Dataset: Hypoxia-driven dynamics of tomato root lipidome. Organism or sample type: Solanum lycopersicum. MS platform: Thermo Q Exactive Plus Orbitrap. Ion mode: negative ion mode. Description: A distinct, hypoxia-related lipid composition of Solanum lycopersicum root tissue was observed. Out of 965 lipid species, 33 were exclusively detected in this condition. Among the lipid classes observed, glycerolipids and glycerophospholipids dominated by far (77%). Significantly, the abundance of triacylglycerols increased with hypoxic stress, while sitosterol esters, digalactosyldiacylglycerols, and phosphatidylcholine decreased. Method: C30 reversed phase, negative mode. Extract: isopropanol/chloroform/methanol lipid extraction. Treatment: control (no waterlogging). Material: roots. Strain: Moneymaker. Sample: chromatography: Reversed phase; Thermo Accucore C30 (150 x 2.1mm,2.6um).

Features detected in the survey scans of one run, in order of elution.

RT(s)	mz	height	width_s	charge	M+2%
619	112.9801	1.5e5	10	-	-
619	717.4715	1.4e5	10	1	13
619	744.5272	1.4e5	7	1	16
620	920.5955	1.7e5	17	-	-
620	113.0231	1.7e5	3	-	-
620	776.5533	1.3e5	7	1	18
620	526.4476	1.1e5	6	1	11
621	594.4352	1.9e5	3	1	11
621	248.9602	1.4e5	4	-	-
621	146.9222	1.1e5	10	-	-
621	819.5012	8.1e4	5	1	12
623	112.9808	1.1e5	4	-	-
623	794.4976	1.4e5	6	1	16
624	877.2158	1.1e5	8	1	-
628	146.9224	1.2e5	14	-	-
628	887.5138	4.0e5	5	1	18
628	113.0230	9.6e4	3	-	-
628	933.5042	7.6e4	4	1	21
629	710.4767	6.6e4	19	-	-
629	113.9248	1.2e5	3	-	-
630	841.5132	1.2e5	5	1	20
631	824.6266	5.8e4	15	-	-
634	112.9803	6.9e4	7	-	-
635	888.5173	2.4e5	5	1	6
637	933.5041	2.5e5	6	1	28
638	983.5948	3.8e5	7	1	19
638	231.9313	1.4e5	23	-	-
638	836.5168	8.6e4	6	1	17
638	112.9805	7.4e4	7	-	-
638	877.2157	1.8e5	5	1	57
639	113.9248	1.8e5	8	-	-
640	112.9801	1.2e5	8	-	-
641	113.0228	1.6e5	6	-	-
642	117.9351	3.1e5	5	-	-
642	798.5295	7.2e4	7	-	-
643	113.9875	4.2e5	22	-	-
643	113.9248	2.6e5	14	-	-
643	226.9780	2.5e5	5	-	-
643	142.9278	2.2e5	16	-	-
643	112.9802	1.4e5	11	-	-
643	739.4567	5.8e4	9	1	-
644	112.9456	1.2e5	15	-	-
644	158.9897	8.5e4	12	-	-
644	791.5314	7.2e4	7	1	-
644	200.8581	7.1e4	8	-	-
644	213.9101	6.8e4	14	-	-
645	112.9808	1.1e5	9	-	-
645	812.5453	1.2e5	17	1	18
646	756.4822	2.6e5	9	1	16
646	149.9357	3.3e5	12	-	-
646	134.8934	2.1e5	11	-	-
646	782.4981	8.1e4	10	1	-
648	113.0234	1.2e5	11	-	-
650	134.8934	2.3e5	5	-	-
652	819.5021	1.4e5	6	1	13
652	113.0221	7.5e4	3	-	-
653	710.4765	8.7e4	8	1	-
653	158.9896	6.0e4	18	-	-
653	112.9802	1.1e5	9	-	-
653	791.5312	8.6e4	6	1	-
655	369.3373	1.7e5	8	-	-
655	113.0234	1.0e5	4	-	-
658	698.4768	3.3e5	16	1	13
658	836.4174	6.4e4	6	1	29
659	113.0228	1.0e5	6	-	-
661	100.9245	1.1e5	6	-	-
662	112.9805	9.0e4	10	-	-
663	113.9248	2.5e5	10	-	-
664	774.5293	3.2e5	9	-	-
664	731.4872	1.4e5	9	1	15
665	843.4120	6.3e4	8	1	23
665	769.5027	2.7e5	7	1	12
666	829.5119	6.7e4	7	1	14
667	142.9278	2.0e5	4	-	-
667	112.9802	1.0e5	10	-	-
668	766.5029	3.0e5	7	1	14
668	117.9177	1.9e5	10	-	-
668	113.9249	3.4e5	9	-	-
668	100.9245	1.5e5	12	1	-
668	112.9453	1.0e5	7	-	-
668	740.4879	9.6e4	7	1	20
669	838.5605	3.2e5	7	1	15
669	133.9223	3.0e5	15	-	-
669	487.3794	5.3e4	8	1	-
670	112.9802	1.0e5	15	-	-
671	117.9177	1.9e5	6	-	-
672	158.9679	7.5e4	9	-	-
672	112.9461	6.7e4	3	-	-
673	129.0544	8.4e4	50	-	-
673	859.4706	7.3e4	16	1	36
673	127.0388	5.8e4	31	-	-
674	780.5188	6.9e4	8	-	-
674	149.9357	4.1e5	122	-	-
674	870.5258	1.3e5	13	1	-
674	158.9683	7.3e4	9	-	-
675	748.5140	2.3e5	7	1	43
675	858.4678	1.2e5	17	-	-
676	160.9728	3.4e5	29	-	-
677	112.9461	7.7e4	3	-	-
678	133.9223	3.2e5	9	-	-
678	115.9594	5.4e4	10	-	-
679	113.9248	3.7e5	7	-	-
680	112.9801	1.6e5	6	-	-
680	115.9150	5.9e4	11	-	-
681	724.4927	2.3e5	7	1	14
681	112.9874	1.4e5	11	-	-
681	112.9449	1.4e5	5	-	-
681	795.5270	5.4e4	8	-	-
682	142.9278	3.6e5	21	-	-
682	134.8934	2.3e5	11	-	-
682	131.9144	1.7e5	15	1	-
682	112.9800	1.6e5	7	-	-
683	134.9205	9.9e4	27	-	-
683	728.4783	8.5e4	8	1	-
683	118.9351	6.9e4	29	-	-
683	157.0495	6.7e4	280	-	-
683	101.9226	5.8e4	22	-	-
684	213.9101	1.6e5	9	1	-
684	121.0281	1.4e5	68	-	-
684	118.9255	1.2e5	8	-	-
684	158.9896	9.2e4	9	-	-
685	817.5143	2.0e5	9	1	-
685	113.0227	1.8e5	5	-	-
685	130.9277	1.5e5	29	-	-
685	259.9006	1.4e5	9	-	-
685	136.8904	8.2e4	13	-	-
685	101.9400	8.0e4	12	-	-
685	112.9883	1.7e5	15	-	-
685	146.9206	1.6e5	13	1	-
685	160.9173	1.6e5	13	-	-
685	336.8556	8.7e4	8	-	-
685	117.9238	8.0e4	27	-	-
685	160.9344	7.0e4	10	-	-
685	334.8548	6.5e4	9	-	-
685	115.9236	6.4e4	22	-	-
685	333.8559	6.0e4	9	-	-
685	115.9597	5.6e4	7	-	-
685	113.9248	4.2e5	8	-	-
685	133.9223	3.5e5	6	-	-
685	117.9177	2.6e5	13	-	-
685	101.9323	2.4e5	28	-	-
685	200.8582	2.4e5	8	-	-
685	114.9327	2.2e5	28	-	-
685	303.8985	1.3e5	9	-	-
685	138.0184	1.3e5	54	-	-
685	221.8783	1.1e5	12	-	-
685	190.9203	6.9e4	13	-	-
685	190.8875	6.4e4	21	-	-
685	158.9815	5.9e4	5	-	-
685	102.9305	5.7e4	22	-	-
686	118.9228	2.9e5	8	-	-
686	145.9300	2.3e5	13	-	-
686	199.8504	9.0e4	8	-	-
686	210.9158	7.4e4	9	-	-
686	257.9084	7.0e4	10	-	-
686	256.9061	6.1e4	8	-	-
686	115.8796	5.7e4	5	-	-
686	159.8928	5.6e4	13	-	-
686	115.9152	5.9e4	8	-	-
686	160.8915	5.7e4	12	-	-
687	750.5075	1.6e5	6	1	-
687	146.9265	8.7e4	14	-	-
687	796.5131	3.4e5	6	1	16
687	114.9885	1.1e5	14	-	-
687	162.8924	7.6e4	13	-	-
687	754.5395	5.8e4	8	1	-
688	770.4980	2.0e5	10	1	13
688	173.9253	8.9e4	15	-	-
688	342.8551	6.2e4	10	-	-
689	158.9897	1.2e5	6	-	-
689	682.4875	1.0e5	10	1	-
689	248.9603	1.6e5	5	-	-
690	146.9223	1.1e5	35	-	-
690	145.0858	6.0e4	28	-	-
691	127.0387	5.7e4	3	-	-
693	146.9225	1.0e5	12	-	-
693	113.9248	9.8e4	3	-	-
693	826.6430	5.8e4	2	-	-
693	113.0230	8.5e4	8	-	-
694	693.4744	6.6e4	6	1	-
695	705.4717	9.2e4	7	1	-
696	112.9804	6.4e4	6	-	-
697	889.5304	6.8e4	5	1	19
701	830.5727	6.6e4	15	-	-
703	772.5146	7.1e4	6	1	-
703	812.5364	1.7e5	6	1	-
705	889.5298	6.6e4	7	1	17
707	985.6105	3.6e5	7	1	-
707	935.5202	5.9e4	5	1	28
707	742.5478	4.2e5	7	1	12
709	987.6175	6.7e4	7	1	-
709	856.5254	6.0e4	6	1	27
709	959.5949	4.0e5	6	1	17
710	112.9798	8.8e4	6	-	-
711	719.4873	1.5e5	17	1	12
712	134.8934	8.4e4	8	-	-
712	669.4504	3.0e5	14	-	-
713	772.5168	8.6e4	6	1	-
713	226.9780	8.1e4	12	-	-
713	715.4559	5.4e4	12	-	-
714	113.0228	1.1e5	8	-	-
714	146.9222	9.7e4	12	-	-
714	112.9802	1.0e5	11	-	-
714	112.9448	9.2e4	15	-	-
715	840.5455	2.3e5	7	1	14
715	670.4538	1.4e5	13	1	-
715	726.5503	1.1e5	6	1	14
715	741.4717	1.0e5	12	1	-
715	112.9874	7.3e4	12	-	-
716	886.5355	4.3e5	6	1	22
716	467.3297	1.1e5	6	1	29
716	112.9806	9.9e4	11	-	-
716	814.5613	8.3e4	9	1	16
716	112.9462	7.3e4	8	-	-
716	160.9173	6.3e4	16	-	-
717	113.9248	1.5e5	15	-	-
717	767.5315	1.3e5	7	-	-
717	113.0234	1.2e5	2	-	-
717	138.0184	1.0e5	24	1	-
718	258.9007	6.0e4	22	-	-
718	859.5342	2.8e5	11	1	16
718	112.9890	8.9e4	3	-	-
718	768.5366	6.2e4	6	1	-
719	145.0494	1.8e5	15	-	-
719	113.9248	1.6e5	3	-	-
719	113.0227	1.1e5	3	-	-
719	146.9224	1.1e5	26	-	-
719	142.9278	1.4e5	40	-	-
720	116.9195	4.0e5	39	-	-
722	145.0494	1.7e5	4	-	-
722	134.8934	2.3e5	7	-	-
724	951.2346	1.5e5	6	1	-
726	113.0230	8.3e4	6	-	-
728	134.8934	3.7e5	9	-	-
728	136.8904	1.1e5	10	-	-
730	838.4336	6.9e4	13	1	24
731	561.5231	6.9e4	13	-	-
733	831.5301	7.2e4	6	1	18
735	845.4278	2.1e5	14	1	19
735	146.9222	1.1e5	3	-	-
736	112.9450	6.8e4	4	-	-
737	598.5055	2.1e5	13	1	9
737	112.9799	8.3e4	6	-	-
738	666.4930	9.0e4	7	1	12
739	742.5030	3.2e5	8	1	12
739	595.4216	1.8e5	9	1	9
739	112.9802	9.6e4	5	-	-
741	112.9457	1.0e5	8	-	-
741	146.9221	9.4e4	4	-	-
742	519.3301	5.4e4	7	1	-
742	596.4897	1.6e5	7	1	-
742	710.4668	1.5e5	7	1	-
742	146.9220	1.1e5	3	-	-
742	112.9808	8.8e4	4	-	-
742	664.4773	2.0e5	5	1	-
742	112.9800	1.1e5	8	-	-
743	113.0240	7.6e4	4	-	-
743	158.9897	6.2e4	14	-	-
744	816.5671	3.0e5	12	-	-
744	113.0227	1.2e5	2	-	-
746	835.5586	7.1e4	11	1	21
746	817.5700	5.9e4	12	-	-
746	113.9248	1.6e5	3	-	-
746	850.5432	1.0e5	9	-	-
746	756.5188	8.4e4	8	-	-
746	146.9221	9.7e4	5	1	-
746	771.5184	6.5e4	13	-	-
747	231.9313	1.6e5	63	-	-
748	112.9450	1.2e5	11	-	-
750	113.0227	1.4e5	3	-	-
750	112.9801	1.2e5	6	-	-
750	707.4871	1.2e5	7	1	-
750	756.5631	8.9e4	6	1	12
750	973.6105	2.3e5	7	1	20
750	113.9248	1.9e5	6	-	-
751	859.5342	2.4e5	8	1	15
753	776.5449	1.2e5	10	1	-
754	117.9350	3.3e5	22	-	-
754	114.9884	9.6e4	26	-	-
755	798.5288	1.4e5	8	1	-
755	158.9897	8.6e4	8	-	-
756	213.9101	6.7e4	16	-	-
756	226.9780	4.0e5	14	1	-
756	113.9248	2.4e5	8	-	-
756	683.4658	1.2e5	16	-	-
756	129.0544	8.5e4	66	-	-
757	786.5736	9.5e4	7	1	-
758	764.5232	1.0e5	11	-	-
758	873.5499	6.5e4	8	1	27
759	684.4692	5.3e4	15	1	-
760	117.9177	1.6e5	20	-	-
760	259.9006	7.6e4	11	-	-
760	134.9205	6.4e4	19	-	-
760	190.8875	5.7e4	36	-	-
761	117.9350	4.0e5	9	-	-
761	130.9277	1.0e5	21	-	-
761	112.9894	6.2e4	24	-	-
761	133.9223	2.1e5	30	-	-
761	114.9327	1.6e5	20	-	-
762	258.9007	3.1e5	13	-	-
762	142.9278	2.2e5	23	-	-
762	112.9447	1.4e5	6	-	-
762	739.5405	1.4e5	8	-	-
762	200.8582	1.2e5	14	-	-
762	131.9143	1.1e5	21	1	-
762	138.0184	1.1e5	51	-	-
762	160.9173	1.1e5	19	-	-
762	216.8791	1.1e5	37	-	-
762	221.8783	6.9e4	65	-	-
762	218.8774	6.9e4	53	-	-
762	336.8556	5.6e4	13	-	-
763	117.9273	3.7e5	21	1	5
763	189.9203	3.2e5	20	-	-
763	112.9875	1.4e5	16	-	-
763	156.9800	3.9e5	20	1	24
763	784.5137	2.3e5	8	1	-
763	222.8777	1.9e5	37	-	-
763	112.9803	1.6e5	14	-	-
763	101.9323	1.5e5	28	-	-
763	118.9228	1.4e5	20	-	-
763	118.9351	6.5e4	17	-	-
764	752.5237	4.3e5	12	1	11
764	793.5144	1.5e5	8	1	17
764	100.9245	1.4e5	20	-	-
764	145.9300	1.4e5	20	-	-
764	219.8781	1.2e5	51	-	-
764	118.9255	9.2e4	20	-	-
764	224.8798	8.0e4	37	-	-
765	112.9809	1.2e5	9	-	-
765	173.9253	6.5e4	23	-	-
765	162.8924	5.7e4	28	-	-
766	112.9459	1.2e5	5	-	-
767	248.9602	1.2e5	3	-	-
768	765.5490	5.6e4	13	-	-
773	112.9808	6.2e4	3	-	-
773	113.0229	9.1e4	2	-	-
774	475.3792	1.2e5	14	1	-
775	100.9321	2.7e5	3	-	-
775	742.5405	5.7e4	13	-	-
775	764.5455	1.4e5	13	-	-
776	113.0230	9.2e4	2	-	-
777	802.6388	6.8e4	15	1	-
779	756.5183	5.5e4	16	-	-
783	688.4920	2.3e5	10	1	9
783	891.5446	1.0e5	5	1	15
785	767.5309	6.2e4	8	-	-
785	100.9321	3.1e5	9	-	-
786	797.5422	8.0e4	11	1	-
786	112.9804	7.5e4	10	-	-
788	117.9350	1.4e5	20	-	-
789	112.9443	6.9e4	2	-	-
789	113.0230	1.1e5	8	-	-
789	121.0281	1.1e5	6	-	-
789	101.9322	5.6e4	2	-	-
789	158.9897	5.6e4	2	-	-
790	113.9875	3.1e5	7	-	-
790	112.9450	1.1e5	10	-	-
790	112.9801	9.8e4	7	-	-
790	127.0387	5.9e4	70	-	-
790	117.0543	5.3e4	228	-	-
791	790.5609	2.0e5	10	1	-
793	146.9224	1.1e5	46	-	-
793	397.3686	1.0e5	10	-	-
793	529.5310	9.2e4	9	-	-
793	593.5322	5.5e4	13	-	-
794	138.0184	9.0e4	11	-	-
794	565.5097	8.5e4	12	1	29
795	642.5199	1.8e5	14	-	-
795	113.0228	1.4e5	8	-	-
795	592.5287	1.3e5	13	-	-
795	600.5212	7.1e4	11	1	-
796	149.9357	3.0e5	34	-	-
796	987.6262	1.6e5	9	1	23
796	113.9248	1.3e5	16	-	-
796	112.9803	1.2e5	9	-	-
797	717.4716	1.4e5	13	1	14
797	688.5105	5.5e4	8	-	-
797	112.9883	1.4e5	21	-	-
798	116.9195	3.2e5	37	1	-
798	226.9781	1.6e5	6	-	-
798	121.0281	1.2e5	12	-	-
798	812.5450	9.3e4	12	1	21
798	117.9177	9.0e4	29	-	-
799	113.9875	3.9e5	12	-	-
799	145.9224	2.5e5	28	1	-
799	212.9103	2.3e5	11	-	-
799	112.9801	1.4e5	7	-	-
799	113.0233	1.4e5	8	-	-
799	112.9874	1.2e5	17	-	-
799	114.9884	9.4e4	17	-	-
799	158.9898	8.0e4	16	-	-
799	786.5728	7.4e4	7	-	-
800	117.9350	2.1e5	26	-	-
800	112.9458	1.1e5	3	-	-
800	580.4947	8.1e4	9	1	-
800	146.9222	9.3e4	8	-	-
801	142.9278	1.1e5	33	-	-
801	112.9444	7.5e4	3	-	-
802	134.8934	1.4e5	2	-	-
802	742.5393	6.0e4	13	-	-
